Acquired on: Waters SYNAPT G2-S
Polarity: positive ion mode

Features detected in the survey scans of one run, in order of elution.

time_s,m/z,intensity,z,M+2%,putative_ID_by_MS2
378,187.148,3.4e3,-,-,
383,288.160,1.7e5,1,-,C17H22NO3+
383,365.121,1.5e5,1,-,
383,201.055,6.3e4,-,-,
383,358.259,3.0e4,1,-,
383,285.181,2.4e4,-,-,
383,310.142,1.7e4,1,-,
383,505.240,1.6e4,-,-,
383,189.089,1.2e4,-,-,
383,411.162,1.2e4,1,-,
383,605.256,1.1e4,-,-,
383,121.102,1.0e4,-,-,
383,237.111,9.7e3,-,-,
383,149.097,9.6e3,-,-,
383,381.092,6.5e3,-,-,
383,133.101,5.4e3,-,-,
383,409.147,4.3e3,-,-,
383,491.265,3.9e3,-,-,
383,147.081,3.8e3,-,-,
383,233.117,3.2e3,-,-,
387,289.219,1.9e4,-,-,
387,204.087,1.1e4,-,-,
387,123.117,9.7e3,-,-,
387,389.120,8.0e3,-,-,
387,275.128,6.8e3,-,-,
387,398.254,6.6e3,-,-,
387,151.112,6.1e3,-,-,
387,235.132,4.8e3,-,-,
387,172.976,3.0e3,-,-,
392,367.136,1.7e5,-,-,
392,199.022,3.0e4,-,-,
392,287.201,2.9e4,-,-,
392,267.123,2.2e4,-,-,
392,349.199,1.9e4,-,-,
392,414.300,1.3e4,-,-,
392,413.178,1.1e4,1,-,
392,354.228,1.0e4,-,-,
392,293.136,9.8e3,-,-,
392,277.143,9.5e3,-,-,
392,191.106,9.3e3,-,-,
392,383.106,7.0e3,-,-,
392,481.204,5.3e3,-,-,
392,165.091,5.1e3,-,-,
392,237.148,5.1e3,-,-,
392,397.183,4.6e3,-,-,
392,335.185,4.5e3,-,-,
392,314.175,3.8e3,-,-,
392,247.169,3.7e3,-,-,
392,381.190,3.6e3,-,-,
392,279.157,3.6e3,-,-,
392,273.185,3.6e3,-,-,
392,411.235,3.3e3,-,-,
392,135.117,3.0e3,-,-,
392,355.137,3.0e3,-,-,
395,356.243,8.6e4,1,-,
395,354.101,8.1e4,-,-,C16H20NO6S+
395,529.261,4.5e4,1,-,
395,274.144,4.3e4,-,-,
395,296.126,1.6e4,-,-,
395,344.243,1.6e4,-,-,
395,398.065,1.0e4,-,-,
395,490.206,6.7e3,1,-,
395,400.270,6.6e3,-,-,
395,453.209,6.3e3,-,-,
395,277.216,6.2e3,-,-,
395,437.178,5.9e3,-,-,
395,227.180,5.2e3,-,-,
395,545.230,5.0e3,-,-,
395,239.164,3.4e3,-,-,
395,425.179,3.1e3,-,-,
400,430.295,2.0e4,1,-,C26H40NO4+
400,448.305,1.5e4,-,-,
400,483.219,6.4e3,-,-,
400,415.194,5.5e3,-,-,
400,479.188,3.4e3,-,-,
400,450.215,3.0e3,-,-,
404,360.274,3.0e4,-,-,
404,437.214,1.7e4,-,-,
404,459.220,1.6e4,-,-,
404,355.263,1.4e4,-,-,
404,439.193,9.2e3,-,-,
404,204.087,8.9e3,-,-,
404,295.151,6.8e3,-,-,
404,591.314,5.4e3,1,-,
404,556.307,5.1e3,-,-,
404,295.226,4.4e3,-,-,
404,477.194,4.1e3,-,-,
404,221.154,3.8e3,-,-,
404,516.315,3.4e3,-,-,
404,249.185,2.9e3,-,-,
407,314.233,8.6e5,1,-,
407,338.233,3.6e4,-,-,
407,255.159,2.8e4,-,-,
407,213.147,1.0e4,-,-,
407,299.197,9.6e3,-,-,
407,451.193,8.2e3,1,-,
407,373.274,5.0e3,1,-,
407,153.128,4.5e3,-,-,
412,412.284,2.3e4,-,-,
412,219.175,1.7e4,-,-,
